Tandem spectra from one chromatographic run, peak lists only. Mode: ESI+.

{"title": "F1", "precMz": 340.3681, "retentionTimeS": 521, "data": {"163.0745": 100,"338.1077": 68,"105.0353": 21,"337.1177": 16,"218.0072": 15,"99.0557": 14,"261.1842": 14,"297.1595": 14,"321.2550": 14,"237.2214": 13,"249.1450": 13,"277.2225": 13,"325.2359": 13,"135.0012": 12,"248.1480": 12,"301.0692": 12}}

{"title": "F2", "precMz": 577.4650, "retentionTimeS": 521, "data": {"568.9345": 100,"569.4352": 87,"115.1121": 29,"569.9370": 29,"231.1951": 27,"173.1538": 26,"571.9122": 23,"571.4113": 21,"243.1752": 15,"117.0917": 13,"298.7405": 13,"269.7184": 12,"289.2399": 11,"572.4095": 10,"233.1762": 9,"174.1590": 9,"175.1334": 8,"214.1580": 8,"337.1045": 8,"234.1798": 8,"299.2439": 7,"560.4154": 7}}

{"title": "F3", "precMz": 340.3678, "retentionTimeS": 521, "data": {"338.1100": 100,"163.0748": 75,"105.0325": 30,"289.2848": 10,"297.3411": 9,"120.0237": 9,"221.1950": 9,"338.3350": 9,"180.0892": 8}}

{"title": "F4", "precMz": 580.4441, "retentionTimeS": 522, "data": {"577.4464": 100,"577.9490": 83,"568.9345": 73,"569.4343": 56,"578.4518": 44,"173.1535": 43,"571.4106": 29,"569.9363": 29,"571.9111": 22,"269.7190": 15,"572.4125": 14,"231.1952": 13,"174.1561": 12,"214.1543": 12,"117.0901": 10,"115.1122": 10,"570.4431": 10,"289.2386": 9,"347.2731": 8,"356.7820": 7,"291.2128": 7,"243.1774": 7}}

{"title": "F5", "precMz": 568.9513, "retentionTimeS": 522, "data": {"173.1529": 100,"269.7185": 85,"231.1950": 59,"115.1107": 41,"298.7401": 37,"174.1565": 34,"233.1718": 32,"117.0918": 31,"327.7613": 29,"214.1581": 26,"330.2313": 23,"424.3320": 23,"301.2228": 21,"289.2373": 21,"175.1345": 20,"232.2046": 18,"271.2368": 16,"291.2173": 16,"359.2635": 16,"553.4246": 16,"272.1999": 15,"357.2802": 15}}

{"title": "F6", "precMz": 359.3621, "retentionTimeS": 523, "data": {"163.0759": 100,"105.0335": 39,"164.0779": 13,"106.0358": 6,"317.7001": 3,"269.8568": 3,"318.1255": 3,"227.1606": 2,"298.1783": 2,"343.2159": 2}}

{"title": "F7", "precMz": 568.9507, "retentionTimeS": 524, "data": {"173.1538": 100,"115.1113": 52,"231.1961": 31,"299.2438": 21,"233.1735": 20,"552.4976": 19,"214.1579": 19,"232.2001": 17,"539.5038": 17,"269.7197": 16,"301.2161": 15,"371.2396": 15,"347.2819": 13,"243.1754": 12,"264.2728": 12,"185.1305": 11,"241.2025": 10,"298.7396": 10,"330.2398": 10,"117.0906": 10,"531.4376": 10,"272.1971": 9}}

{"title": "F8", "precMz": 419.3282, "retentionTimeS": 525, "data": {"149.0225": 100,"127.1477": 36,"217.1563": 28,"167.0328": 25,"171.1383": 16,"150.0252": 9,"168.0340": 9,"337.0981": 8,"243.1731": 7,"207.1783": 6,"275.1649": 6,"123.1168": 6,"128.1514": 5,"210.1385": 5,"303.2014": 5,"349.2050": 5,"217.1992": 5,"294.1900": 5,"319.2541": 5,"341.3251": 5,"359.3463": 5,"380.2272": 5}}

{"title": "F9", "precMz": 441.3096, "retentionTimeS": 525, "data": {"439.5065": 100,"438.5042": 64,"439.2831": 64,"420.3474": 61,"119.0816": 57,"137.0906": 55,"125.0947": 50,"381.2087": 50,"439.4010": 50,"177.1636": 48,"207.2090": 48,"397.3819": 48,"399.0800": 48,"123.1124": 45,"135.0797": 43,"193.1931": 43,"201.1634": 43,"315.1582": 43,"439.3634": 30}}

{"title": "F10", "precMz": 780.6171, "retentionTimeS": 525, "data": {"365.1357": 100,"366.1396": 20,"337.1057": 6,"173.1511": 5,"243.1031": 5,"777.5566": 4,"115.1113": 4,"367.1409": 4,"108.0922": 3,"371.2482": 3,"372.2444": 3,"118.0951": 3,"209.1511": 3,"778.5433": 3,"116.0835": 2,"776.6171": 2,"777.8008": 2,"100.0814": 2,"778.6339": 2,"297.2279": 2,"522.4255": 2,"726.5588": 2}}

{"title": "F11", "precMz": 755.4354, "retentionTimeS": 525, "data": {"337.1037": 100,"338.1075": 34,"339.1131": 14,"501.3023": 9,"753.5610": 9,"441.2920": 6,"175.1317": 6,"117.0904": 5,"153.0920": 5,"316.2416": 5,"443.3131": 5,"279.0461": 5,"196.1029": 5,"267.1364": 5,"389.1690": 5,"401.7815": 5,"752.5795": 5,"209.1339": 5,"242.1895": 5,"197.0786": 5,"291.0798": 5,"291.7145": 5}}

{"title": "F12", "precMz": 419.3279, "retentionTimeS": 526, "data": {"217.1585": 100,"149.0234": 99,"127.1481": 41,"218.1604": 22,"173.1312": 14,"293.1731": 14,"217.1939": 12,"325.2581": 12,"150.0296": 11,"151.0277": 10,"119.0848": 9,"209.1311": 9,"167.0340": 9,"189.1631": 9,"171.1339": 8,"403.3322": 8,"275.1633": 7,"168.0317": 7,"307.2393": 7,"95.0834": 6,"115.0640": 6,"121.0278": 6}}

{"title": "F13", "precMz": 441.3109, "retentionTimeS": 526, "data": {"438.5044": 100,"438.4082": 54,"243.2095": 49,"277.2126": 46,"137.1308": 44,"438.5373": 44,"205.1893": 40,"242.2825": 39,"120.1436": 37,"135.1191": 37,"255.2102": 37,"339.3007": 37,"345.2743": 37,"438.8580": 37,"161.0982": 35,"327.2615": 35,"95.0873": 33,"270.3078": 33,"329.2643": 33,"360.7122": 33,"385.1788": 33,"421.3334": 33}}

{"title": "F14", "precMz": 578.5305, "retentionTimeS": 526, "data": {"560.4999": 100,"173.1548": 56,"117.0900": 40,"185.1313": 35,"214.1536": 35,"561.5048": 33,"115.1115": 28,"231.1955": 26,"174.1609": 23,"233.1717": 20,"338.1078": 20,"243.1727": 19,"309.2310": 19,"569.4337": 17,"175.1318": 17,"441.2991": 17,"251.1958": 17,"301.7251": 16,"260.2362": 15,"562.5045": 15,"540.4034": 15,"542.4875": 15}}

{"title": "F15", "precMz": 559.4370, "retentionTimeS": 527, "data": {"141.1134": 100,"112.0880": 31,"142.1183": 16,"557.4104": 11,"171.1032": 10,"98.0729": 10,"557.5481": 10,"269.1485": 9,"279.2256": 9,"500.2753": 9,"309.2903": 9,"441.2894": 9,"107.0846": 9,"261.2195": 9,"139.0484": 8,"328.2620": 8,"413.2725": 8,"477.3481": 8,"490.3415": 8,"557.5856": 8,"233.1691": 8,"282.2470": 8}}

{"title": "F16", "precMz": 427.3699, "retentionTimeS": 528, "data": {"409.3472": 100,"410.3532": 37,"119.0824": 17,"411.3636": 15,"159.1157": 12,"173.0963": 12,"287.2762": 12,"177.1670": 11,"407.3303": 10,"425.2767": 10,"95.0844": 10,"131.0843": 10,"212.2043": 10,"241.1880": 10,"395.7546": 10,"145.1086": 9,"146.1011": 9,"226.9508": 9,"249.2190": 9,"293.2480": 9,"107.0859": 9,"133.0998": 9}}

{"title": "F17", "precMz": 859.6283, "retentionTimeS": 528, "data": {"441.2970": 100,"442.3032": 33,"443.3001": 10,"857.6505": 6,"315.1563": 5,"135.0682": 5,"857.5825": 5,"173.1142": 5,"859.6403": 5,"111.0852": 4,"263.1059": 4,"301.2450": 4,"316.1720": 4,"288.9568": 4,"331.2224": 4,"482.3176": 4,"199.1326": 3,"253.1939": 3,"269.7228": 3,"548.3051": 3,"800.5123": 3,"825.6208": 3}}

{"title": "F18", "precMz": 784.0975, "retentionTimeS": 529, "data": {"365.1362": 100,"366.1378": 28,"781.0941": 17,"781.5890": 15,"780.5927": 11,"367.1467": 5,"782.0943": 4,"115.1107": 4,"173.1553": 4,"233.1725": 3,"782.5908": 3,"768.6102": 2,"772.5749": 2,"782.1848": 2}}

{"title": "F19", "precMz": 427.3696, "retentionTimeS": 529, "data": {"409.3455": 100,"410.3507": 70,"173.0974": 17,"411.3561": 15,"121.1012": 12,"425.2813": 11,"147.1218": 10,"270.1942": 10,"247.2436": 10,"271.2368": 9,"410.2506": 9,"109.1004": 8,"159.1163": 8,"261.2581": 8,"189.0701": 8,"425.3619": 7,"131.0889": 7,"133.1044": 7,"231.2149": 7,"271.1991": 7,"343.3041": 7,"365.1208": 7}}

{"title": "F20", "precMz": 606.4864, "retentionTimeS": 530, "data": {"597.9522": 100,"598.4551": 77,"173.1512": 63,"598.9599": 56,"115.1103": 37,"299.2434": 35,"600.4272": 34,"233.1772": 33,"365.1322": 33,"604.5399": 31,"604.4745": 28,"269.7176": 26,"251.2016": 21,"272.7024": 20,"414.8259": 19,"330.2462": 17,"356.7768": 17,"453.3704": 17,"603.4643": 17,"301.2140": 17,"577.9608": 17,"309.1748": 16}}

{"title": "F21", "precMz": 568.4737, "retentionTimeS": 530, "data": {"295.1883": 100,"277.1799": 34,"296.1934": 31,"195.1003": 21,"213.1135": 20,"107.0857": 14,"167.1019": 12,"183.0997": 10,"242.1648": 10,"213.1612": 10,"284.1440": 9,"259.1676": 9,"153.0914": 9,"546.3655": 8,"535.4275": 8,"123.1190": 7,"169.0851": 7,"249.1889": 7,"126.9114": 7,"145.1046": 7,"154.0924": 7,"164.1049": 7}}

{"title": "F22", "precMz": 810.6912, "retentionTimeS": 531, "data": {"145.1218": 100,"289.2355": 45,"217.1797": 24,"794.6427": 16,"361.2972": 15,"808.5929": 13,"793.6306": 12,"218.1833": 10,"433.3539": 10,"578.4709": 10,"139.1093": 9,"245.2375": 9,"649.5189": 9,"426.2830": 9,"808.5464": 9,"113.0193": 8,"362.3028": 8,"391.7659": 8,"619.4767": 8,"285.1101": 8,"390.2091": 8,"616.5161": 8}}

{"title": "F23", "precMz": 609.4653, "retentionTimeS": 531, "data": {"607.4684": 100,"606.9708": 91,"606.4688": 71,"423.3629": 40,"598.4535": 34,"598.9542": 22,"173.1511": 21,"231.1935": 19,"577.4879": 19,"597.9561": 18,"175.1307": 17,"600.9359": 17,"313.1986": 16,"600.4281": 15,"607.8287": 14,"233.1727": 13,"173.1185": 12,"424.3716": 12,"261.2323": 12,"455.3665": 11,"469.3071": 11,"395.3552": 11}}

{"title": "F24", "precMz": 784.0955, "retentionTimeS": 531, "data": {"365.1363": 100,"781.0948": 26,"366.1383": 21,"781.5981": 14,"780.5941": 11,"173.1536": 6,"782.0984": 4,"115.1125": 4,"367.1364": 4}}

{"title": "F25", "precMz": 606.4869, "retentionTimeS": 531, "data": {"597.9553": 100,"598.4553": 78,"173.1537": 70,"600.4331": 46,"598.9604": 39,"115.1102": 30,"423.3633": 28,"233.1709": 20,"600.9257": 20,"116.1156": 19,"298.7413": 19,"601.4266": 18,"117.0904": 17,"603.4262": 17,"231.1935": 16,"241.1984": 15,"269.7196": 14,"599.4563": 14,"327.7673": 12,"175.1325": 12,"441.2945": 11,"604.4660": 11}}

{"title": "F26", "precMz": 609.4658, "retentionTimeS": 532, "data": {"423.3624": 100,"606.9691": 72,"606.4658": 37,"424.3669": 32,"607.4692": 32,"173.1562": 19,"598.4600": 18,"597.9535": 14,"600.9293": 13,"601.4335": 8,"115.1131": 8,"285.2218": 7,"406.3464": 7,"117.0914": 6,"269.7204": 5,"175.1310": 5,"214.1563": 5,"243.1774": 5,"600.4308": 5,"185.1348": 5,"241.1951": 5,"341.2859": 5}}

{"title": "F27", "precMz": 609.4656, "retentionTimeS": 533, "data": {"606.9711": 100,"606.4672": 90,"607.4694": 66,"423.3605": 57,"597.9542": 55,"598.4560": 33,"173.1534": 29,"607.4224": 27,"600.4340": 21,"117.0905": 19,"424.3655": 16,"231.1936": 15,"598.9560": 15,"115.1117": 13,"600.9351": 13,"371.2472": 11,"327.7645": 10,"233.1732": 9,"298.7403": 9,"272.2017": 9,"405.3505": 8,"301.2172": 8}}

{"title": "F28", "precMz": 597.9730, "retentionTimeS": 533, "data": {"173.1517": 100,"231.1961": 78,"115.1111": 61,"141.1142": 53,"317.1766": 52,"269.7143": 51,"174.1587": 40,"157.1231": 35,"233.1724": 34,"270.2227": 33,"117.0901": 30,"241.2020": 30,"289.2441": 28,"480.3868": 27,"298.7432": 26,"561.5109": 26,"330.2390": 24,"595.4578": 24,"296.1963": 24,"250.1974": 23,"175.1336": 22,"405.3183": 22}}

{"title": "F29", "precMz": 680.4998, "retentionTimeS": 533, "data": {"663.4543": 100,"365.1350": 70,"664.4587": 44,"439.2036": 40,"383.1407": 29,"327.0775": 25,"384.1420": 25,"337.1048": 24,"495.2656": 16,"440.2038": 14,"665.4609": 14,"496.2727": 13,"366.1391": 13,"261.1088": 10,"607.3796": 10,"251.0458": 9,"252.0496": 9,"328.0812": 8,"214.1522": 7,"677.5200": 7,"677.4677": 7,"441.2044": 7}}

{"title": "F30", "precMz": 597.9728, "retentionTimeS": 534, "data": {"173.1536": 100,"115.1113": 50,"272.1942": 47,"231.1940": 44,"269.7184": 41,"117.0907": 37,"289.2397": 32,"233.1740": 30,"298.7390": 29,"327.7621": 22,"175.1349": 17,"270.2171": 15,"561.5110": 15,"301.2217": 14,"347.2799": 14,"595.4847": 14,"174.1582": 13,"292.2151": 13,"405.3209": 12,"243.1794": 12,"317.1738": 11,"296.1906": 11}}

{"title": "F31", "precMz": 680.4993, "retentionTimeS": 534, "data": {"663.4528": 100,"383.1400": 73,"365.1358": 63,"439.2024": 57,"664.4568": 44,"327.0768": 40,"337.1033": 37,"261.1098": 23,"495.2668": 21,"366.1355": 18,"384.1402": 18,"665.4671": 16,"440.2066": 14,"607.3848": 11,"283.2592": 10,"496.2685": 10,"608.3930": 8,"308.1151": 6,"307.1095": 6,"339.1117": 6,"338.1067": 5,"251.0437": 5}}

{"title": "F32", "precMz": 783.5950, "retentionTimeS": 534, "data": {"365.1367": 100,"781.0942": 47,"780.5930": 46,"366.1385": 32,"781.5966": 28,"115.1110": 11,"173.1544": 7,"117.0906": 6,"367.1399": 5,"231.1965": 3,"233.1737": 3,"291.2201": 3,"772.0724": 3,"774.5388": 2,"781.5302": 2,"441.2916": 2}}

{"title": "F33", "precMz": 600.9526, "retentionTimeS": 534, "data": {"173.1537": 100,"598.4534": 78,"231.1943": 70,"597.9493": 65,"598.9601": 58,"243.1762": 57,"115.1100": 39,"298.7402": 34,"233.1755": 31,"289.2377": 31,"269.7203": 30,"272.1964": 26,"214.1535": 24,"317.1735": 22,"327.7578": 20,"299.2480": 20,"175.1303": 18,"209.1138": 18,"563.3892": 18,"371.2469": 18,"117.0925": 17,"270.2176": 17}}

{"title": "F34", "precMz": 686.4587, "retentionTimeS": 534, "data": {"665.4609": 100,"370.2753": 94,"497.2805": 87,"273.2083": 84,"133.1008": 81,"229.1546": 81,"361.2258": 81,"675.0032": 81,"136.0543": 77,"153.0182": 77,"157.1242": 77,"195.0991": 77,"175.1396": 74,"231.1333": 74,"295.2295": 74,"551.8351": 74,"668.5925": 74,"99.0062": 71,"108.0881": 71,"251.1070": 71,"279.2354": 71,"328.0818": 71}}

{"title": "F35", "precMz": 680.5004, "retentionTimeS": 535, "data": {"663.4546": 100,"664.4543": 42,"383.1402": 40,"439.2036": 35,"365.1362": 32,"337.1040": 20,"327.0762": 18,"495.2669": 13,"665.4621": 12,"366.1374": 11,"384.1426": 10,"261.1094": 9,"307.1094": 8,"251.0464": 8,"496.2679": 6,"440.2061": 5,"328.0815": 4,"608.3973": 4,"607.3840": 4,"441.2132": 4,"308.1114": 4,"338.1101": 4}}

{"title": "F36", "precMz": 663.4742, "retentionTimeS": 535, "data": {"383.1419": 100,"327.0791": 80,"608.3928": 41,"607.3870": 36,"439.2013": 30,"495.2703": 29,"384.1447": 24,"251.0505": 21,"328.0807": 19,"147.1145": 15,"551.3245": 14,"365.1241": 14,"173.1520": 13,"496.2675": 12,"307.1099": 11,"621.4438": 10,"440.2014": 10,"441.2106": 10,"99.0577": 9,"386.1602": 9,"115.1151": 9,"119.0845": 9}}

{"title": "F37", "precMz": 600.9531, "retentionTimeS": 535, "data": {"598.4529": 100,"173.1523": 84,"231.1963": 58,"597.9543": 56,"598.9568": 48,"115.1105": 44,"270.2196": 40,"272.1972": 38,"243.1761": 37,"289.2386": 33,"317.1707": 30,"269.7206": 27,"291.2149": 27,"117.0919": 25,"249.2075": 25,"174.1588": 23,"214.1541": 23,"175.1340": 22,"298.7377": 20,"261.7104": 20,"347.2201": 19,"261.1405": 19}}

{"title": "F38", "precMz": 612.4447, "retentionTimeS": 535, "data": {"609.4472": 100,"608.9465": 91,"609.9487": 55,"610.4524": 16,"173.1519": 11,"600.4333": 9,"601.4316": 8,"600.9310": 7,"214.1529": 7,"243.1760": 6,"272.1978": 4,"277.2157": 4,"577.4836": 4,"255.1551": 4,"115.1123": 4,"272.6957": 3,"233.1760": 3,"330.7340": 3,"231.1967": 3,"330.2355": 3,"289.2371": 3,"411.3594": 3}}

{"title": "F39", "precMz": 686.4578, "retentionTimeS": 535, "data": {"665.4639": 100,"139.1116": 87,"157.1251": 87,"441.1973": 87,"442.2085": 76,"611.4347": 74,"256.2687": 71,"289.1697": 71,"153.0698": 68,"215.1767": 68,"261.7113": 66,"676.9868": 66,"200.1467": 63,"263.1381": 63,"295.2362": 63,"135.1167": 61,"327.0886": 61,"175.1185": 58,"283.2030": 58,"300.3036": 58,"328.0818": 58,"359.2068": 58}}

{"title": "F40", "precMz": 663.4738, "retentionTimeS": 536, "data": {"327.0778": 100,"383.1397": 82,"607.3901": 75,"439.2031": 36,"608.3937": 25,"551.3204": 24,"384.1442": 21,"496.2634": 16,"440.2068": 15,"609.3967": 15,"147.1165": 14,"251.0484": 13,"328.0855": 12,"495.2667": 12,"661.4077": 12,"173.1550": 12,"661.4676": 12,"552.3301": 9,"232.2015": 9,"272.1904": 9,"385.1457": 8,"233.1834": 8}}

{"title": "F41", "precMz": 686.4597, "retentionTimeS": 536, "data": {"666.4601": 100,"157.1237": 98,"441.2099": 92,"273.2041": 85,"233.1766": 75,"665.4599": 67,"243.1783": 62,"684.6327": 58,"125.0992": 56,"237.2213": 56,"117.0925": 54,"251.1795": 54,"110.0962": 52,"150.1030": 52,"234.1993": 52,"340.2570": 52,"366.1435": 52,"683.5659": 52,"175.1340": 50,"412.2665": 50,"667.4648": 50,"109.0971": 48}}

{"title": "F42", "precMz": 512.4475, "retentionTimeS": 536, "data": {"211.1345": 100,"193.1208": 36,"99.0445": 26,"212.1373": 23,"175.1121": 21,"133.1013": 12,"105.0705": 9,"195.1372": 9,"149.0986": 8,"479.4052": 8,"113.0597": 7,"270.2193": 7,"473.2997": 7,"119.0811": 6,"151.1083": 6,"123.0793": 6,"181.1286": 6,"493.3706": 6,"123.1155": 6,"177.0921": 6,"212.1985": 6,"454.7811": 6}}

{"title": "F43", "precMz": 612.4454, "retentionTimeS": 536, "data": {"609.4468": 100,"608.9473": 83,"609.9514": 42,"610.4518": 31,"600.4309": 14,"600.9344": 9,"173.1545": 8,"243.1774": 6,"295.2238": 5,"272.1989": 5,"371.2409": 5,"601.4352": 4,"369.2660": 4,"301.2169": 4,"115.1134": 4,"330.7410": 3,"601.9341": 3,"214.1491": 3,"330.2390": 3,"293.1745": 3,"563.3788": 3,"185.1411": 3}}

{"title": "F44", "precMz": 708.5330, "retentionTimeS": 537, "data": {"365.1365": 100,"366.1373": 72,"663.4492": 67,"439.2034": 47,"383.1404": 35,"327.0796": 24,"664.4637": 23,"495.2683": 16,"665.4601": 16,"440.2094": 14,"607.3857": 10,"233.1690": 9,"704.5436": 9,"155.1356": 8,"291.2189": 8,"214.1580": 8,"354.9839": 8,"365.2093": 8,"705.6028": 8,"115.0533": 8,"179.1060": 8,"210.0722": 8}}

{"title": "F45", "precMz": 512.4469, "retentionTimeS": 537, "data": {"211.1320": 100,"193.1207": 29,"212.1364": 21,"175.1100": 15,"113.0573": 10,"194.1270": 9,"166.1300": 8,"133.1020": 8,"99.0407": 8,"510.4009": 8,"117.0946": 6,"197.1538": 6,"175.1500": 5,"158.1039": 5,"143.0006": 5,"232.1226": 5,"465.3782": 5,"176.1167": 4,"349.7735": 4,"100.8685": 4,"101.0607": 4,"121.0630": 4}}

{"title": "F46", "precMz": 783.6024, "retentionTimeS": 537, "data": {"365.1356": 100,"781.0956": 76,"780.5933": 57,"781.5961": 44,"366.1393": 28,"782.0996": 12,"173.1527": 10,"115.1107": 6,"117.0894": 6,"367.1429": 3,"772.5836": 3,"772.0814": 3,"774.5660": 3,"175.1313": 2,"174.1561": 2,"290.2322": 2,"269.7138": 2,"737.5079": 2,"255.2257": 2,"233.1768": 2,"369.2573": 2,"429.2991": 2}}

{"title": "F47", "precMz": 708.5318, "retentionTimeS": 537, "data": {"365.1371": 100,"663.4514": 31,"383.1418": 30,"439.2004": 29,"366.1385": 25,"664.4543": 16,"327.0732": 15,"495.2640": 14,"496.2533": 9,"705.4842": 8,"251.0457": 8,"440.2078": 7,"706.4952": 6,"497.2775": 6,"603.4295": 6,"367.1424": 6,"607.3843": 6,"261.7047": 6,"97.1043": 5,"309.2690": 5,"386.7681": 5,"251.1793": 5}}

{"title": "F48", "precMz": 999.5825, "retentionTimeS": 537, "data": {"337.1053": 100,"338.1072": 16,"685.4322": 15,"686.4441": 8,"339.1100": 6,"107.0878": 5,"261.1100": 5,"151.1130": 4,"419.2513": 4,"645.4203": 4,"687.4535": 4,"694.4916": 4,"194.1254": 4,"223.1537": 4,"233.0808": 4,"253.8395": 4,"387.2609": 4,"734.4146": 4,"111.0809": 4,"424.2449": 4,"591.4166": 4,"300.0623": 3}}

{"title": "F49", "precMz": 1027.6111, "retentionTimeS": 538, "data": {"365.1353": 100,"366.1391": 31,"685.4335": 21,"243.1030": 9,"686.4365": 7,"367.1347": 6,"367.1730": 5,"335.1271": 5,"974.4512": 5,"439.2142": 4,"497.2702": 4,"742.5785": 4,"1018.6727": 4,"284.8648": 4,"309.2841": 4,"350.1529": 4,"681.4699": 4,"283.2652": 4,"504.3074": 4,"663.4657": 4,"364.1790": 4,"770.4065": 4}}

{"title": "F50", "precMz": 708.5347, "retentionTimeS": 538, "data": {"365.1350": 100,"663.4521": 33,"495.2606": 19,"327.0775": 18,"439.2047": 17,"366.1395": 16,"440.2091": 15,"383.1440": 11,"664.4537": 11,"496.2675": 9,"185.1509": 8,"384.1459": 7,"608.3842": 6,"367.1487": 6,"607.3873": 6,"329.2025": 5,"705.4832": 5,"706.5438": 5,"328.0818": 4,"164.1124": 4,"166.0900": 4,"387.2413": 4}}

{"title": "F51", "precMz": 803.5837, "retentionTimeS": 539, "data": {"141.1124": 100,"733.5039": 23,"112.0868": 20,"495.2662": 13,"496.2783": 12,"487.3649": 10,"383.1416": 9,"640.5414": 9,"356.7802": 9,"135.1120": 8,"184.8967": 8,"551.3322": 8,"149.1325": 8,"337.1071": 8,"403.2850": 8,"274.1916": 8,"431.3013": 8,"734.5038": 8,"229.1394": 7,"383.1096": 7,"432.3301": 7,"613.4587": 7}}

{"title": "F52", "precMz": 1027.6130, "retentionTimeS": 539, "data": {"365.1364": 100,"366.1369": 38,"685.4379": 11,"496.2650": 6,"367.1441": 5,"664.4497": 5,"270.2126": 5,"219.0621": 4,"440.1912": 4,"481.3702": 4,"434.9135": 4,"663.4583": 4,"252.1350": 4,"495.2601": 4,"562.3605": 4,"1022.7953": 4,"665.4769": 3,"552.3304": 3,"687.4340": 3,"243.1044": 3,"686.4304": 3}}

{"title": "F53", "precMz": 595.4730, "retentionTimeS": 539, "data": {"183.0990": 100,"295.1870": 68,"577.4409": 57,"279.1922": 49,"115.1108": 39,"173.1531": 39,"592.4684": 38,"231.1906": 37,"313.1938": 31,"138.1004": 27,"214.1551": 27,"427.3138": 27,"247.1654": 26,"185.1348": 25,"593.3729": 25,"107.0858": 24,"135.0104": 24,"255.1623": 24,"289.2404": 24,"165.0895": 23,"209.1540": 23,"296.1909": 23}}

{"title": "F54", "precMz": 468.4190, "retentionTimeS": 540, "data": {"195.1365": 100,"177.1280": 39,"451.3733": 17,"466.3710": 14,"196.1393": 12,"433.3715": 12,"135.1161": 11,"422.3582": 11,"178.1333": 10,"213.1487": 10,"111.0873": 8,"453.4169": 7,"135.0844": 7,"149.0990": 7,"95.0891": 7,"119.0867": 7,"131.0889": 7,"133.1021": 7,"466.5202": 7,"159.1197": 7,"101.0624": 6,"149.1330": 6}}

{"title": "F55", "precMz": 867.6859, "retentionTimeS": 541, "data": {"173.1527": 100,"786.0312": 44,"115.1110": 43,"365.1378": 41,"231.1946": 39,"233.1715": 35,"185.1457": 33,"863.6221": 32,"232.1996": 28,"499.3683": 28,"524.3396": 28,"714.5453": 28,"864.7048": 28,"251.1858": 27,"387.2769": 27,"277.2125": 26,"116.1092": 25,"145.1198": 25,"177.1160": 25,"325.2733": 25,"864.5495": 25,"207.1003": 24}}

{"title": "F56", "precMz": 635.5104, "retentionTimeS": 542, "data": {"633.4741": 100,"626.9754": 86,"627.4695": 62,"632.5773": 53,"173.1497": 52,"115.1123": 43,"283.2690": 41,"359.2182": 41,"629.4532": 41,"351.2180": 40,"231.1877": 39,"411.3568": 39,"175.1354": 37,"633.3463": 37,"410.4600": 36,"270.7262": 33,"385.8266": 32,"117.0895": 31,"115.0755": 30,"313.2786": 30,"340.2203": 30,"632.9746": 30}}

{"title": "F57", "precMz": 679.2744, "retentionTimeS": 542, "data": {"663.4517": 100,"365.1348": 85,"383.1415": 50,"439.2035": 45,"664.4559": 43,"337.1034": 42,"327.0797": 27,"366.1392": 20,"338.1069": 19,"495.2645": 18,"307.1147": 13,"607.3939": 12,"440.2076": 11,"496.2689": 10,"665.4635": 9,"283.2608": 9,"284.2670": 8,"363.1644": 8,"676.6061": 7,"328.0814": 7,"135.0774": 6,"117.0919": 6}}

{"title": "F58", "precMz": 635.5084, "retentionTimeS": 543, "data": {"626.9719": 100,"115.1090": 47,"629.4496": 46,"173.1539": 45,"627.4775": 45,"628.4858": 34,"231.1947": 31,"283.2669": 31,"627.9750": 29,"327.7685": 26,"633.5444": 26,"618.4609": 24,"414.8218": 23,"233.1752": 23,"632.4908": 23,"633.4376": 23,"117.0896": 22,"632.3667": 20,"630.4462": 20,"633.9841": 20,"633.5026": 18,"232.1893": 17}}

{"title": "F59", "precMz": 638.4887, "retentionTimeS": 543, "data": {"635.9902": 100,"635.4868": 89,"636.4907": 56,"626.9805": 32,"627.4769": 19,"627.9773": 19,"173.1532": 15,"629.9496": 11,"101.0936": 9,"117.0907": 9,"629.4558": 8,"174.1551": 7,"269.7150": 7,"636.5811": 7,"369.2580": 7,"298.7376": 6,"628.9802": 6,"214.1552": 6,"151.0838": 6,"270.2226": 6,"390.2443": 6,"512.4080": 6}}

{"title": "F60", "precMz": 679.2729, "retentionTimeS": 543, "data": {"365.1374": 100,"337.1032": 56,"663.4550": 44,"366.1407": 26,"383.1397": 16,"664.4559": 15,"439.2058": 15,"338.1070": 14,"327.0764": 14,"367.1428": 11,"495.2675": 10,"677.4853": 9,"440.2078": 9,"607.3895": 8,"384.1434": 8,"665.4534": 7,"251.0469": 6,"124.1602": 4,"141.1120": 4,"496.2677": 4,"255.0892": 4,"328.0926": 4}}

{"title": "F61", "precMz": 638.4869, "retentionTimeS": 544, "data": {"635.9907": 100,"635.4888": 83,"636.4926": 50,"626.9745": 22,"627.4756": 21,"173.1544": 18,"117.0905": 13,"627.9796": 10,"628.4703": 9,"629.4567": 9,"115.1103": 8,"175.1361": 7,"330.2323": 7,"298.7426": 6,"629.9537": 6,"233.1751": 6,"630.4559": 6,"231.1953": 5,"618.4525": 5,"214.1538": 5,"563.3908": 5,"269.7210": 5}}

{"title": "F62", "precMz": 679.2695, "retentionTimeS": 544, "data": {"365.1343": 100,"337.1047": 49,"366.1372": 33,"663.4579": 24,"439.2014": 18,"283.2643": 15,"664.4550": 13,"677.4980": 13,"383.1445": 11,"338.1123": 9,"440.2110": 8,"676.3704": 7,"173.1544": 6,"145.0997": 5,"339.1123": 5,"384.1486": 5,"284.2623": 5,"367.1458": 5,"383.2398": 5,"495.2724": 5,"307.1137": 5,"675.3694": 5}}

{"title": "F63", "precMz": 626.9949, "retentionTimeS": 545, "data": {"173.1550": 100,"243.1734": 68,"625.4655": 65,"269.7216": 61,"233.1737": 58,"423.3630": 55,"231.1939": 52,"299.2372": 48,"625.1258": 45,"115.1124": 43,"624.7806": 42,"175.1300": 35,"623.7967": 32,"424.3582": 32,"620.7734": 32,"117.0932": 30,"174.1561": 29,"290.2457": 29,"270.7143": 28,"289.2364": 28,"261.1367": 27,"307.2408": 27}}

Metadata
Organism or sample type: Homo sapiens
Instrument: maXis
Study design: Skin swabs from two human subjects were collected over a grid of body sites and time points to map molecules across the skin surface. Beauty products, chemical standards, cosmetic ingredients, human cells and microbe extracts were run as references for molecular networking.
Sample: material: skin swab
Study: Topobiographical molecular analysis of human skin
